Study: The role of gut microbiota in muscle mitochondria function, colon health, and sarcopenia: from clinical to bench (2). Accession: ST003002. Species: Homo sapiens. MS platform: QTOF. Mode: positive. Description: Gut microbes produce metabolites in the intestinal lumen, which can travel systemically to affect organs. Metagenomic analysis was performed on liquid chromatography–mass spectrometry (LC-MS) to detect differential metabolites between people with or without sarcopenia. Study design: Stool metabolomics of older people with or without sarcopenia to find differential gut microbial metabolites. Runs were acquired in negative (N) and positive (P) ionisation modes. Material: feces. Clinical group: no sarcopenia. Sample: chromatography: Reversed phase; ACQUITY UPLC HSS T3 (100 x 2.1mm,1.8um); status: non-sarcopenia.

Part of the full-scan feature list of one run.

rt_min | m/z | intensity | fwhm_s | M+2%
3.93 | 265.038 | 1.0e3 | 4 | -
3.93 | 317.152 | 9.2e2 | 3 | -
3.93 | 297.131 | 7.2e2 | 9 | -
3.93 | 262.015 | 3.3e2 | 3 | -
3.93 | 379.171 | 3.0e2 | 3 | -
3.93 | 329.150 | 3.0e2 | 2 | -
3.94 | 263.126 | 7.2e2 | 4 | -
3.94 | 297.168 | 6.6e2 | 10 | -
3.94 | 253.105 | 6.5e2 | 4 | -
3.94 | 265.141 | 6.2e2 | 7 | -
3.94 | 283.152 | 5.1e2 | 31 | -
3.94 | 295.116 | 4.7e2 | 5 | -
3.94 | 323.150 | 4.4e2 | 4 | -
3.94 | 386.044 | 4.4e2 | 2 | -
3.94 | 283.115 | 4.0e2 | 3 | -
3.94 | 341.154 | 3.7e2 | 7 | -
3.94 | 351.143 | 3.0e2 | 2 | -
3.94 | 313.107 | 2.7e2 | 3 | -
3.95 | 279.120 | 1.1e3 | 6 | -
3.95 | 295.152 | 1.1e3 | 7 | -
3.95 | 223.094 | 9.6e2 | 4 | -
3.95 | 293.137 | 8.4e2 | 21 | -
3.95 | 337.162 | 8.0e2 | 6 | -
3.95 | 371.080 | 7.4e2 | 3 | -
3.95 | 251.126 | 6.5e2 | 13 | -
3.95 | 246.044 | 6.3e2 | 4 | -
3.95 | 311.146 | 6.2e2 | 4 | -
3.95 | 255.121 | 5.8e2 | 5 | -
3.95 | 241.104 | 5.5e2 | 7 | -
3.95 | 299.146 | 5.4e2 | 4 | -
3.95 | 339.178 | 4.7e2 | 33 | -
3.95 | 230.066 | 3.6e2 | 3 | -
3.95 | 355.172 | 3.5e2 | 4 | -
3.95 | 285.131 | 5.8e2 | 5 | -
3.95 | 292.190 | 5.6e2 | 3 | -
3.95 | 309.130 | 5.0e2 | 4 | -
3.95 | 321.131 | 3.6e2 | 2 | -
3.95 | 261.992 | 3.6e2 | 3 | -
3.96 | 211.034 | 6.1e2 | 4 | -
3.96 | 321.167 | 5.2e2 | 41 | -
3.96 | 363.177 | 3.3e2 | 4 | -
3.97 | 221.116 | 8.9e2 | 30 | -
3.97 | 279.158 | 5.9e2 | 57 | -
3.97 | 113.060 | 5.6e2 | 56 | -
3.97 | 250.107 | 5.2e2 | 3 | -
3.97 | 323.185 | 4.4e2 | 31 | -
3.98 | 99.044 | 7.2e2 | 49 | -
3.98 | 127.075 | 4.6e2 | 47 | -
3.98 | 93.070 | 4.5e2 | 7 | -
3.98 | 113.097 | 3.9e2 | 7 | -
3.99 | 256.964 | 6.8e2 | 6 | -
3.99 | 125.096 | 6.5e2 | 11 | -
3.99 | 95.086 | 5.5e2 | 48 | -
3.99 | 151.075 | 3.5e2 | 8 | -
3.99 | 213.148 | 3.1e2 | 6 | -
4.00 | 740.462 | 1.1e3 | 2 | -
4.00 | 81.033 | 4.7e2 | 39 | -
4.00 | 210.112 | 3.5e2 | 12 | -
4.00 | 173.961 | 8.8e2 | 19 | -
4.00 | 202.049 | 6.2e2 | 3 | -
4.00 | 72.938 | 4.2e2 | 21 | -
4.00 | 307.164 | 4.1e2 | 2 | -
4.00 | 193.122 | 3.1e2 | 4 | -
4.01 | 494.237 | 5.3e2 | 3 | -
4.01 | 258.170 | 2.6e2 | 3 | -
4.02 | 369.132 | 5.2e2 | 3 | -
4.02 | 199.133 | 4.5e2 | 47 | -
4.03 | 416.206 | 6.5e2 | 3 | -
4.03 | 71.050 | 3.5e2 | 6 | -
4.04 | 273.167 | 6.9e2 | 6 | -
4.04 | 383.269 | 4.0e2 | 2 | -
4.04 | 310.162 | 3.4e2 | 2 | -
4.04 | 288.180 | 3.2e2 | 3 | -
4.05 | 86.097 | 3.0e2 | 3 | -
4.05 | 102.969 | 2.7e2 | 4 | -
4.05 | 343.118 | 3.5e2 | 2 | -
4.06 | 383.110 | 8.6e2 | 3 | -
4.06 | 378.155 | 6.0e2 | 3 | -
4.07 | 244.028 | 1.1e3 | 4 | -
4.07 | 160.076 | 6.0e2 | 2 | -
4.07 | 784.486 | 5.8e2 | 2 | -
4.07 | 376.248 | 5.7e2 | 2 | -
4.07 | 401.263 | 3.4e2 | 2 | -
4.08 | 176.070 | 5.2e2 | 4 | -
4.08 | 285.053 | 4.2e2 | 2 | -
4.08 | 304.049 | 3.9e2 | 2 | -
4.08 | 367.186 | 3.3e2 | 4 | -
4.10 | 375.130 | 7.1e2 | 5 | -
4.10 | 136.076 | 4.4e2 | 5 | -
4.10 | 193.122 | 6.6e2 | 4 | -
4.11 | 343.165 | 7.5e2 | 3 | -
4.11 | 94.041 | 4.1e2 | 70 | -
4.11 | 229.143 | 3.0e2 | 3 | -
4.12 | 109.101 | 8.5e2 | 3 | -
4.12 | 227.113 | 4.7e2 | 2 | -
4.15 | 93.070 | 2.9e2 | 2 | -
4.20 | 312.144 | 6.3e2 | 2 | -
4.20 | 281.174 | 5.4e2 | 55 | -
4.20 | 430.332 | 4.1e2 | 3 | -
4.20 | 490.242 | 4.0e2 | 2 | -
4.20 | 85.065 | 2.9e2 | 7 | -
4.20 | 187.064 | 5.2e2 | 46 | -
4.20 | 319.154 | 3.2e2 | 15 | -
4.21 | 104.993 | 4.1e2 | 19 | -
4.21 | 314.196 | 2.4e2 | 4 | -
4.22 | 253.180 | 6.7e2 | 4 | -
4.22 | 267.158 | 3.4e2 | 9 | -
4.23 | 195.137 | 5.5e2 | 16 | -
4.23 | 347.185 | 4.8e2 | 3 | -
4.23 | 337.162 | 4.4e2 | 9 | -
4.24 | 253.143 | 8.4e2 | 27 | -
4.24 | 415.294 | 4.2e2 | 2 | -
4.24 | 210.113 | 3.6e2 | 10 | -
4.24 | 299.148 | 3.0e2 | 3 | -
4.25 | 237.148 | 6.5e2 | 28 | -
4.25 | 197.154 | 3.3e2 | 5 | -
4.25 | 93.070 | 3.0e2 | 4 | -
4.25 | 135.117 | 6.9e2 | 4 | -
4.25 | 255.159 | 6.0e2 | 34 | -
4.25 | 395.196 | 5.3e2 | 17 | -
4.25 | 335.147 | 4.6e2 | 2 | -
4.25 | 277.141 | 4.3e2 | 32 | -
4.25 | 213.149 | 3.7e2 | 11 | -
4.26 | 183.102 | 5.7e2 | 6 | -
4.26 | 330.191 | 2.7e2 | 2 | -
4.27 | 369.146 | 4.2e2 | 2 | -
4.28 | 265.024 | 4.2e2 | 2 | -
4.28 | 670.405 | 4.1e2 | 2 | -
4.28 | 353.168 | 3.9e2 | 3 | -
4.30 | 267.120 | 3.7e2 | 14 | -
4.30 | 79.055 | 2.9e2 | 3 | -
4.32 | 312.144 | 4.9e2 | 5 | -
4.32 | 341.188 | 3.9e2 | 2 | -
4.32 | 309.167 | 2.5e2 | 3 | -
4.33 | 405.245 | 2.8e2 | 3 | -
4.34 | 205.049 | 1.1e3 | 3 | -
4.34 | 57.071 | 5.1e2 | 9 | -
4.36 | 55.054 | 6.4e2 | 8 | -
4.36 | 264.075 | 5.2e2 | 7 | -
4.36 | 83.086 | 5.0e2 | 10 | -
4.36 | 245.124 | 4.5e2 | 5 | -
4.37 | 101.096 | 6.0e2 | 9 | -
4.37 | 511.326 | 3.8e2 | 2 | -
4.38 | 201.086 | 5.1e2 | 6 | -
4.39 | 182.081 | 6.7e2 | 2 | -
4.39 | 164.070 | 4.8e2 | 2 | -
4.39 | 434.207 | 4.8e2 | 4 | -
4.40 | 383.109 | 7.6e2 | 3 | -
4.40 | 323.190 | 3.6e2 | 5 | -
4.42 | 524.261 | 6.4e2 | 2 | -
4.42 | 302.987 | 4.0e2 | 2 | -
4.42 | 95.085 | 2.8e2 | 4 | -
4.44 | 309.167 | 4.0e2 | 4 | -
4.44 | 591.316 | 3.2e2 | 3 | -
4.44 | 365.194 | 2.8e2 | 5 | -
4.44 | 113.060 | 3.5e2 | 6 | -
4.45 | 267.158 | 2.9e2 | 3 | -
4.46 | 235.131 | 3.1e2 | 4 | -
4.49 | 176.103 | 9.5e2 | 3 | -
4.49 | 195.139 | 7.7e2 | 14 | -
4.49 | 135.098 | 7.2e2 | 2 | -
4.49 | 162.087 | 6.8e2 | 2 | -
4.49 | 472.293 | 6.6e2 | 2 | -
4.49 | 495.280 | 5.7e2 | 2 | -
4.49 | 134.091 | 4.4e2 | 2 | -
4.49 | 147.098 | 3.5e2 | 2 | -
4.49 | 102.969 | 3.1e2 | 4 | -
4.49 | 163.093 | 8.7e2 | 3 | -
4.49 | 99.980 | 4.1e2 | 47 | -
4.49 | 180.081 | 3.1e2 | 2 | -
4.50 | 306.264 | 7.7e2 | 3 | -
4.50 | 258.129 | 4.2e2 | 2 | -
4.50 | 319.159 | 3.3e2 | 9 | -
4.50 | 349.198 | 3.1e2 | 5 | -
4.51 | 210.112 | 6.0e2 | 7 | -
4.51 | 282.138 | 3.7e2 | 2 | -
4.52 | 265.141 | 8.9e2 | 4 | -
4.53 | 333.180 | 6.4e2 | 6 | -
4.53 | 357.181 | 4.6e2 | 4 | -
4.53 | 104.993 | 3.8e2 | 5 | -
4.53 | 95.086 | 3.5e2 | 10 | -
4.53 | 130.159 | 3.0e2 | 5 | -
4.54 | 332.206 | 4.7e2 | 15 | -
4.54 | 175.028 | 3.5e2 | 13 | -
4.54 | 197.153 | 4.9e2 | 10 | -
4.54 | 239.126 | 4.6e2 | 12 | -
4.54 | 241.143 | 4.4e2 | 11 | -
4.55 | 95.049 | 3.6e2 | 8 | -
4.56 | 331.168 | 1.1e3 | 3 | -
4.56 | 387.134 | 6.1e2 | 3 | -
4.56 | 297.168 | 4.4e2 | 10 | -
4.56 | 81.070 | 4.4e2 | 13 | -
4.56 | 197.117 | 4.3e2 | 11 | -
4.56 | 99.044 | 4.1e2 | 16 | -
4.56 | 113.060 | 3.9e2 | 12 | -
4.56 | 269.174 | 3.9e2 | 4 | -
4.56 | 267.121 | 2.8e2 | 4 | -
4.57 | 414.259 | 4.5e2 | 2 | -
4.57 | 213.149 | 4.2e2 | 11 | -
4.57 | 311.146 | 2.7e2 | 4 | -
4.58 | 351.191 | 8.1e2 | 5 | -
4.58 | 639.300 | 6.3e2 | 7 | -
4.58 | 367.209 | 5.1e2 | 10 | -
4.58 | 407.180 | 4.7e2 | 2 | -
4.58 | 255.159 | 4.5e2 | 11 | -
4.58 | 193.122 | 3.8e2 | 4 | -
4.58 | 365.193 | 3.4e2 | 5 | -
4.58 | 237.110 | 3.1e2 | 3 | -
4.59 | 199.133 | 4.0e2 | 10 | -
4.59 | 127.075 | 3.8e2 | 10 | -
4.59 | 316.154 | 3.4e2 | 2 | -
4.59 | 123.081 | 3.2e2 | 9 | -
4.59 | 109.064 | 2.9e2 | 6 | -
4.59 | 323.184 | 3.8e2 | 11 | -
4.59 | 167.106 | 3.0e2 | 9 | -
4.60 | 342.227 | 4.4e2 | 3 | -
4.60 | 354.191 | 4.2e2 | 2 | -
4.60 | 430.330 | 4.1e2 | 2 | -
4.61 | 224.092 | 7.6e2 | 5 | -
4.61 | 245.115 | 5.9e2 | 4 | -
4.61 | 357.117 | 5.8e2 | 2 | -
4.61 | 224.186 | 5.6e2 | 4 | -
4.61 | 181.024 | 4.9e2 | 2 | -
4.61 | 448.341 | 4.7e2 | 3 | -
4.61 | 301.155 | 3.5e2 | 2 | -
4.61 | 609.324 | 3.3e2 | 8 | -
4.61 | 194.081 | 3.3e2 | 2 | -
4.61 | 317.150 | 3.0e2 | 3 | -
4.61 | 130.159 | 2.9e2 | 3 | -
4.62 | 133.086 | 5.3e2 | 4 | -
4.62 | 145.123 | 3.3e2 | 2 | -
4.63 | 151.096 | 1.1e3 | 4 | -
4.63 | 303.170 | 5.5e2 | 5 | -
4.63 | 307.152 | 3.3e2 | 13 | -
4.64 | 339.177 | 3.1e2 | 10 | -
4.64 | 235.132 | 6.6e2 | 13 | -
4.64 | 397.126 | 3.6e2 | 2 | -
4.64 | 325.200 | 3.2e2 | 5 | -
4.65 | 309.168 | 4.1e2 | 11 | -
4.65 | 219.137 | 2.7e2 | 4 | -
4.66 | 267.158 | 4.5e2 | 11 | -
4.66 | 337.161 | 4.3e2 | 14 | -
4.67 | 413.120 | 3.4e2 | 2 | -
4.67 | 365.193 | 2.8e2 | 2 | -
4.68 | 335.160 | 1.0e3 | 2 | -
4.68 | 357.142 | 9.7e2 | 3 | -
4.68 | 251.163 | 8.8e2 | 3 | -
4.68 | 349.198 | 4.1e2 | 6 | -
4.68 | 269.174 | 3.5e2 | 2 | -
4.68 | 104.993 | 3.1e2 | 4 | -
4.69 | 127.015 | 5.5e2 | 2 | -
4.69 | 205.060 | 1.1e3 | 3 | -
4.69 | 155.047 | 8.3e2 | 2 | -
4.71 | 343.165 | 2.8e2 | 4 | -
4.73 | 315.137 | 5.1e2 | 5 | -
4.74 | 635.279 | 3.3e2 | 2 | -
4.75 | 341.147 | 9.1e2 | 3 | -
4.78 | 261.110 | 6.6e2 | 2 | -
4.80 | 589.301 | 8.0e2 | 7 | -
4.81 | 223.132 | 2.6e2 | 5 | -
4.85 | 261.101 | 3.9e2 | 6 | -
4.88 | 239.163 | 3.6e2 | 4 | -
4.93 | 338.967 | 2.6e2 | 5 | -
4.93 | 301.155 | 1.1e3 | 3 | -
4.93 | 403.162 | 8.7e2 | 3 | -
4.93 | 232.095 | 4.9e2 | 3 | -
4.95 | 95.086 | 3.8e2 | 4 | -
4.96 | 607.311 | 1.1e3 | 12 | -
4.96 | 255.065 | 1.0e3 | 3 | -
4.97 | 351.191 | 4.7e2 | 5 | -
4.99 | 261.101 | 3.4e2 | 4 | -
4.99 | 307.151 | 2.9e2 | 4 | -
5.01 | 293.137 | 2.6e2 | 4 | -
5.02 | 237.149 | 5.6e2 | 49 | -
5.03 | 353.149 | 5.7e2 | 3 | -
5.03 | 113.060 | 3.9e2 | 29 | -
5.04 | 396.271 | 9.9e2 | 4 | -
5.04 | 385.175 | 6.8e2 | 3 | -
5.04 | 235.131 | 5.3e2 | 63 | -
5.04 | 239.163 | 4.1e2 | 10 | -
5.05 | 195.138 | 9.4e2 | 21 | -
5.05 | 213.149 | 5.9e2 | 46 | -
5.05 | 331.165 | 3.5e2 | 3 | -
5.05 | 297.168 | 3.3e2 | 10 | -
5.06 | 265.141 | 5.3e2 | 44 | -
5.06 | 187.065 | 3.8e2 | 42 | -
5.06 | 193.122 | 3.6e2 | 9 | -
5.07 | 498.305 | 8.2e2 | 3 | -
5.07 | 481.279 | 7.4e2 | 3 | -
5.07 | 503.260 | 4.7e2 | 2 | -
5.08 | 333.181 | 8.6e2 | 3 | -
5.08 | 99.980 | 3.8e2 | 17 | -
5.08 | 309.168 | 2.7e2 | 12 | -
5.08 | 255.159 | 3.9e2 | 21 | -
5.09 | 307.190 | 5.5e2 | 16 | -
5.09 | 387.188 | 4.0e2 | 2 | -
5.09 | 221.116 | 3.6e2 | 26 | -
5.10 | 381.310 | 6.3e2 | 3 | -
5.10 | 127.075 | 3.5e2 | 17 | -
5.11 | 253.142 | 5.3e2 | 38 | -
5.11 | 347.183 | 4.6e2 | 87 | -
5.11 | 130.159 | 4.3e2 | 59 | -
5.11 | 102.969 | 2.6e2 | 5 | -
5.12 | 262.981 | 4.1e2 | 31 | -
5.13 | 363.177 | 2.4e2 | 5 | -
5.13 | 242.129 | 4.7e2 | 3 | -
5.15 | 349.175 | 9.5e2 | 4 | -
5.15 | 98.070 | 9.1e2 | 3 | -
5.15 | 114.064 | 8.0e2 | 4 | -
5.15 | 345.051 | 6.7e2 | 2 | -
5.15 | 635.163 | 5.5e2 | 2 | -
5.15 | 259.097 | 5.2e2 | 3 | -
5.15 | 146.071 | 3.7e2 | 2 | -
5.16 | 163.042 | 4.8e2 | 2 | -
5.17 | 543.294 | 3.6e2 | 5 | -
5.19 | 225.148 | 7.4e2 | 33 | -
5.19 | 337.162 | 2.9e2 | 12 | -
5.20 | 414.335 | 4.7e2 | 2 | -
5.20 | 266.102 | 4.5e2 | 2 | -
5.20 | 99.980 | 4.3e2 | 9 | -
5.20 | 342.227 | 4.3e2 | 73 | -
5.21 | 387.189 | 5.8e2 | 3 | -
5.21 | 339.177 | 3.1e2 | 9 | -
5.21 | 127.076 | 3.1e2 | 4 | -
5.21 | 279.122 | 2.4e2 | 2 | -
5.22 | 750.377 | 7.7e2 | 3 | -
5.23 | 251.125 | 3.2e2 | 21 | -
5.23 | 102.969 | 2.5e2 | 4 | -
5.24 | 253.180 | 2.8e2 | 2 | -
5.24 | 381.186 | 2.6e2 | 5 | -
5.24 | 193.122 | 2.6e2 | 7 | -
5.26 | 104.993 | 5.1e2 | 58 | -
5.26 | 319.164 | 3.2e2 | 2 | -
5.26 | 351.214 | 2.7e2 | 5 | -
5.27 | 295.152 | 4.7e2 | 39 | -
5.27 | 297.168 | 3.4e2 | 3 | -
5.27 | 99.044 | 3.3e2 | 6 | -
5.27 | 706.357 | 3.0e2 | 4 | -
5.28 | 211.169 | 5.0e2 | 46 | -
5.28 | 321.168 | 3.9e2 | 46 | -
5.28 | 365.193 | 5.5e2 | 68 | -
5.28 | 141.091 | 2.6e2 | 2 | -
5.30 | 291.122 | 5.9e2 | 2 | -
5.30 | 267.158 | 5.2e2 | 71 | -
5.30 | 269.174 | 3.5e2 | 10 | -
5.30 | 127.075 | 3.4e2 | 10 | -
5.31 | 325.027 | 1.1e3 | 3 | -
5.31 | 227.059 | 1.0e3 | 3 | -
5.31 | 173.055 | 6.7e2 | 3 | -
5.31 | 393.089 | 5.8e2 | 2 | -
5.31 | 331.043 | 4.4e2 | 2 | -
5.32 | 377.279 | 6.8e2 | 3 | -
5.32 | 407.030 | 3.4e2 | 2 | -
5.33 | 251.163 | 6.1e2 | 33 | -
5.33 | 80.948 | 2.8e2 | 2 | -
5.34 | 351.214 | 3.6e2 | 2 | -
5.35 | 222.147 | 4.4e2 | 11 | -
5.35 | 85.065 | 3.5e2 | 12 | -
5.36 | 200.165 | 8.1e2 | 11 | -
5.36 | 339.178 | 3.0e2 | 5 | -
5.37 | 95.086 | 4.7e2 | 73 | -
5.37 | 99.044 | 2.5e2 | 3 | -
5.38 | 360.237 | 5.5e2 | 74 | -
5.39 | 193.122 | 3.4e2 | 5 | -
5.40 | 95.049 | 3.6e2 | 13 | -
5.41 | 276.159 | 1.1e3 | 3 | -
5.41 | 216.195 | 8.0e2 | 3 | -
5.41 | 367.209 | 6.5e2 | 20 | -
5.43 | 267.195 | 8.1e2 | 55 | -
5.45 | 113.060 | 5.3e2 | 7 | -
5.45 | 186.118 | 3.5e2 | 25 | -
5.45 | 107.967 | 3.4e2 | 2 | -
5.46 | 251.126 | 2.8e2 | 4 | -
5.47 | 307.189 | 7.1e2 | 62 | -
5.47 | 255.159 | 3.8e2 | 23 | -
5.47 | 269.174 | 3.7e2 | 7 | -
5.48 | 383.203 | 3.3e2 | 34 | -
5.48 | 247.169 | 3.0e2 | 2 | -
5.49 | 375.213 | 9.8e2 | 3 | -
5.49 | 334.295 | 4.6e2 | 4 | -
5.49 | 317.211 | 4.2e2 | 2 | -
5.49 | 99.044 | 3.2e2 | 6 | -
5.49 | 593.324 | 2.6e2 | 5 | -
5.51 | 375.107 | 9.7e2 | 3 | -
5.51 | 317.149 | 3.7e2 | 5 | -
5.51 | 207.138 | 3.0e2 | 5 | -
5.51 | 193.122 | 2.9e2 | 4 | -
5.52 | 334.274 | 3.5e2 | 3 | -
5.52 | 157.974 | 2.8e2 | 6 | -
5.53 | 99.980 | 3.9e2 | 27 | -
5.55 | 309.168 | 3.3e2 | 36 | -
5.56 | 239.164 | 7.3e2 | 22 | -
5.56 | 476.264 | 3.5e2 | 2 | -
5.57 | 207.159 | 4.0e2 | 5 | -
5.57 | 339.178 | 2.7e2 | 9 | -
5.58 | 241.104 | 4.6e2 | 5 | -
5.59 | 475.232 | 5.2e2 | 2 | -
5.59 | 251.125 | 3.4e2 | 4 | -
5.60 | 211.133 | 4.5e2 | 52 | -
5.62 | 319.227 | 8.9e2 | 3 | -
